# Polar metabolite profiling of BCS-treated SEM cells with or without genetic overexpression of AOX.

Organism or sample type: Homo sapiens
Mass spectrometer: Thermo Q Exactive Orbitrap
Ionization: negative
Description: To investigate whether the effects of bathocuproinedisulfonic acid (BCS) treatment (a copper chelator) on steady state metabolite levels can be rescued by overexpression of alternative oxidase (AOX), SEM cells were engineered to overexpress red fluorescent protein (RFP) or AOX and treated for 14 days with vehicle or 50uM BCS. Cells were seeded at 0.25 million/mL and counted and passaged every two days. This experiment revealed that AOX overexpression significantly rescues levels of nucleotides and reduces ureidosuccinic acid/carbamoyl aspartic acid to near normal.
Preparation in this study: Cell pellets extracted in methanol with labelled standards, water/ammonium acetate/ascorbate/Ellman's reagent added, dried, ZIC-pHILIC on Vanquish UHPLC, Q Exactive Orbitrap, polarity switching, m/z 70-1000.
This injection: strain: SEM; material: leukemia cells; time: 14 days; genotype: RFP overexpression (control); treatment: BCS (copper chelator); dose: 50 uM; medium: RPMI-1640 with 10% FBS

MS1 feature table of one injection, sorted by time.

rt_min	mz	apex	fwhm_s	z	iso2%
18.33	222.915	6.4e4	9	-	-
18.35	266.929	1.8e5	12	-	-
18.35	124.001	1.8e5	6	-	-
18.40	115.003	7.1e4	8	-	-
18.42	746.747	1.3e5	11	-	-
18.42	200.957	9.6e4	21	-	-
18.44	693.766	1.1e5	9	1	-
18.44	567.802	6.9e4	8	-	-
18.45	408.855	3.1e5	9	-	-
18.45	375.869	1.9e5	11	1	-
18.45	726.750	1.6e5	8	-	-
18.45	640.782	1.3e5	8	-	-
18.45	620.785	1.2e5	7	-	-
18.45	799.731	1.1e5	8	-	-
18.45	832.714	9.7e4	6	-	-
18.47	673.770	1.1e5	10	1	-
18.48	840.705	2.1e5	8	-	-
18.48	734.737	1.8e5	8	-	-
18.48	779.734	1.2e5	6	-	-
18.48	946.669	1.1e5	8	-	-
18.48	754.736	8.7e4	6	-	-
18.48	93.019	8.0e4	23	-	-
18.49	628.773	2.8e5	10	1	-
18.49	681.756	8.0e4	6	-	-
18.49	648.769	6.9e4	5	-	-
18.49	668.765	6.0e4	12	-	-
18.50	350.870	1.4e6	10	1	5
18.50	416.842	1.2e6	9	1	-
18.50	456.834	6.7e5	9	1	-
18.50	522.805	4.3e5	9	-	-
18.50	355.873	2.5e5	11	-	-
18.50	562.800	2.3e5	11	-	-
18.50	856.679	1.0e5	6	-	-
18.50	383.856	7.9e4	5	-	-
18.50	392.881	6.9e4	9	-	-
18.50	432.873	6.2e4	8	-	-
18.50	288.895	6.0e4	12	-	-
18.52	326.909	8.9e4	9	-	-
18.52	363.860	6.5e4	8	-	-
18.53	178.934	1.2e6	12	-	-
18.53	472.808	2.8e5	7	-	-
18.53	644.747	1.5e5	6	-	-
18.53	750.714	1.2e5	8	-	-
18.53	578.774	1.0e5	6	-	-
18.53	180.932	9.1e4	14	-	-
18.53	286.916	8.9e4	9	-	-
18.53	284.898	7.4e4	8	-	-
18.53	697.730	6.2e4	3	-	-
18.55	432.816	4.6e5	8	1	13
18.55	538.779	1.7e5	8	-	-
18.55	220.944	8.2e4	12	-	-
18.55	424.829	7.6e4	7	1	-
18.55	366.844	5.4e5	8	1	12
18.55	129.019	4.5e5	12	-	-
18.55	554.755	1.3e5	7	-	-
18.55	660.720	1.1e5	5	-	-
18.55	594.747	8.8e4	6	-	-
18.55	766.687	7.0e4	6	-	-
18.57	488.782	1.8e5	6	-	-
18.57	676.697	7.0e4	6	1	-
18.58	182.931	1.2e6	17	1	8
18.58	326.852	8.3e5	9	1	14
18.58	200.942	1.2e5	15	-	-
18.58	161.957	9.7e4	17	-	-
18.60	448.790	3.0e5	8	1	20
18.60	570.729	1.2e5	7	-	-
18.60	692.670	6.0e4	6	-	-
18.60	260.879	1.3e6	11	1	14
18.60	382.818	3.6e5	10	-	-
18.60	504.756	1.5e5	8	-	-
18.60	156.952	1.2e5	17	-	-
18.60	384.816	8.9e4	8	-	-
18.62	342.826	6.3e5	12	1	22
18.62	586.703	9.6e4	8	-	-
18.63	464.764	2.7e5	9	1	25
18.63	180.952	8.1e4	18	-	-
18.65	520.729	1.2e5	12	-	-
18.65	400.790	8.8e4	15	-	-
18.65	398.792	3.4e5	14	-	-
18.65	194.908	2.0e5	19	-	-
18.65	602.676	8.3e4	15	1	47
18.67	276.854	9.9e5	19	-	-
18.67	480.737	2.2e5	25	-	-
18.67	278.852	2.2e5	17	-	-
18.68	320.844	1.0e5	18	-	-
18.68	97.984	8.1e4	23	-	-
18.70	482.735	8.0e4	16	-	-
18.71	115.076	6.8e5	57	-	-
18.71	358.799	5.4e5	21	1	32
18.71	200.903	1.5e5	19	-	-
18.71	74.968	1.2e5	23	-	-
18.71	536.703	1.0e5	17	-	-
18.71	338.816	6.3e4	15	-	-
18.73	414.766	2.6e5	22	-	-
18.73	618.652	8.4e4	20	1	-
18.73	95.986	1.2e6	22	-	-
18.73	139.976	8.8e5	25	-	-
18.73	129.019	4.7e5	14	-	-
18.75	238.859	5.3e5	17	-	-
18.76	198.905	1.0e6	20	1	-
18.76	154.915	9.5e5	19	-	-
18.76	292.827	5.5e5	17	1	26
18.76	336.818	2.0e5	16	-	-
18.76	156.914	1.3e5	19	-	-
18.76	376.772	1.2e5	14	-	-
18.76	416.764	1.1e5	22	-	-
18.76	512.685	9.6e4	17	-	-
18.76	141.974	7.6e4	25	-	-
18.78	634.626	6.4e4	16	-	-
18.78	496.711	1.9e5	20	1	47
18.78	162.948	1.2e5	25	-	-
18.78	552.677	6.0e4	19	-	-
18.80	374.773	3.0e5	18	-	-
18.80	430.740	1.2e5	17	-	-
18.80	436.773	5.9e4	16	-	-
18.84	112.988	8.9e4	16	-	-
18.89	87.045	3.0e5	107	-	-
18.89	93.019	6.6e4	31	-	-
18.97	129.019	4.7e5	8	-	-
19.10	112.988	8.8e4	6	-	-
19.15	99.009	3.1e5	31	-	-
19.15	326.852	1.7e5	17	-	-
19.15	448.789	7.9e4	14	-	-
19.17	244.906	2.3e5	23	-	-
19.17	366.844	1.0e5	16	-	-
19.17	432.816	7.3e4	13	-	-
19.28	310.878	1.3e5	30	-	-
19.30	350.870	7.5e4	31	-	-
19.38	99.009	3.1e5	8	-	-
19.38	115.040	1.9e5	100	-	-
19.41	112.988	8.3e4	20	-	-
19.46	93.019	6.1e4	23	-	-
19.54	366.970	1.1e5	29	1	-
19.62	80.965	3.3e5	13	-	-
19.75	121.029	5.3e5	44	-	-
19.83	129.019	4.5e5	6	-	-
19.85	112.988	8.1e4	11	-	-
19.93	99.009	3.2e5	33	-	-
